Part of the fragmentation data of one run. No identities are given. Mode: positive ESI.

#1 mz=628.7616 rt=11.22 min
(117.0936;1);(171.1396;2);(175.1326;1);(227.2037;4);(255.2328;4);(311.2973;2);(625.3977;1);(625.4614;1);(625.5161;2);(626.3204;1);(626.4581;1);(626.5090;1);(626.9269;1);(628.7613;100)

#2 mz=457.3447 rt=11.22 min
(181.8266;7);(289.1566;17);(455.3369;6);(457.3447;100)

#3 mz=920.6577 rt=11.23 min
(115.0751;16);(117.0912;100);(157.1026;21);(175.1337;87);(186.1245;34);(215.1462;20);(233.1756;56);(291.2172;23);(313.1974;18);(487.3298;17);(916.6174;16);(916.6474;18);(917.1237;35);(917.6445;25)

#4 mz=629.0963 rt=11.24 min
(117.0931;2);(171.1380;1);(175.1346;1);(227.2032;1);(255.2366;1);(283.2707;1);(311.2959;2);(344.2286;1);(625.5034;1);(626.4133;1);(626.4954;2);(627.4282;1);(627.5111;1);(629.0954;100)

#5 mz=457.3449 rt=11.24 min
(289.1575;11);(290.1559;6);(457.3457;100)

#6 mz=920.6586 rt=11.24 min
(115.0754;16);(117.0917;100);(175.1348;60);(186.1251;32);(215.1454;15);(233.1753;57);(255.1586;19);(291.2185;18);(389.2554;17);(429.2879;13);(916.6260;24);(917.1254;39);(917.6257;21);(918.6237;12)

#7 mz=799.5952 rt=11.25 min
(115.0761;1);(157.1240;3);(215.1635;1);(411.2696;1);(756.5317;6);(757.0389;3);(757.5369;2);(795.6099;3);(796.5151;1);(796.6053;9);(797.4921;1);(797.6104;8);(798.0224;1);(799.5952;100)

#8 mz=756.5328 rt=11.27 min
(115.1128;1);(117.0919;1);(173.1546;1);(753.5123;1);(753.5862;2);(754.5300;1);(754.5996;1);(754.8517;1);(755.0117;1);(756.5332;100)

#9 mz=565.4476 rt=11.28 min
(76.0405;2);(83.0866;1);(109.1012;1);(121.1001;1);(135.1177;1);(149.1329;1);(233.2296;2);(251.2395;2);(282.2800;1);(326.2702;9);(344.2832;1);(552.5358;1);(563.3794;1);(565.4470;100)

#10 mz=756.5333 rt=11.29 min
(173.1533;1);(753.5179;1);(753.5832;1);(754.5125;1);(756.5327;100)

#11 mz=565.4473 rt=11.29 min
(76.0399;2);(121.1017;2);(135.1182;1);(149.1340;1);(233.2280;3);(251.2401;2);(280.2654;1);(282.2834;2);(284.2998;1);(326.2706;9);(327.2747;2);(344.2796;2);(563.3791;3);(565.4481;100)

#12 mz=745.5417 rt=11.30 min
(81.0323;14);(115.1113;50);(117.0919;25);(173.1548;100);(174.1553;15);(231.1967;33);(233.1742;10);(371.2457;14);(429.2900;13);(485.3498;12);(487.3279;13);(704.5327;10);(742.5562;44);(743.5446;28)

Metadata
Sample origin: Homo sapiens
MS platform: maXis
Preparation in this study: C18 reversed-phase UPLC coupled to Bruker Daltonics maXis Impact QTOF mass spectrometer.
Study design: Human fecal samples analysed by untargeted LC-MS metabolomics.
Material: feces
Method: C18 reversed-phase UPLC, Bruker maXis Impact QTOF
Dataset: ONR - Human- QTOF
